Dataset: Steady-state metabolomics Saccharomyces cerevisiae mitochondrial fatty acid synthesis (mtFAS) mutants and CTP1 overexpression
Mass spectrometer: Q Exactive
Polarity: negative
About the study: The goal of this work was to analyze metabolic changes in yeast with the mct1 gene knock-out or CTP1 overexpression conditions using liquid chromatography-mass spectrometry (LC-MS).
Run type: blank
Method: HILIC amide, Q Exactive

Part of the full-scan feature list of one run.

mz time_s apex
193.073 74 1.6e6
230.068 74 1.5e6
174.087 74 1.3e6
94.005 74 1.3e6
157.060 74 1.2e6
256.120 74 1.1e6
149.072 74 1.1e6
119.062 75 5.5e6
174.042 75 3.4e6
281.115 75 2.3e6
183.031 75 2.0e6
133.016 75 2.0e6
143.049 75 1.9e6
164.066 75 1.7e6
158.060 75 1.6e6
188.047 75 1.5e6
128.013 75 1.5e6
117.029 75 1.4e6
145.040 75 1.4e6
142.016 75 1.3e6
204.053 75 1.3e6
184.026 75 1.3e6
163.026 75 1.3e6
251.068 75 1.2e6
266.104 75 1.2e6
293.116 75 1.1e6
154.029 75 1.0e6
161.055 75 1.0e6
240.108 75 1.0e6
96.060 75 9.5e5
108.046 75 9.5e5
132.032 75 9.5e5
204.078 75 1.1e6
283.095 75 9.6e5
251.105 75 5.8e6
266.116 75 5.0e6
253.084 75 3.6e6
124.015 75 3.3e6
227.069 75 2.6e6
226.110 75 2.6e6
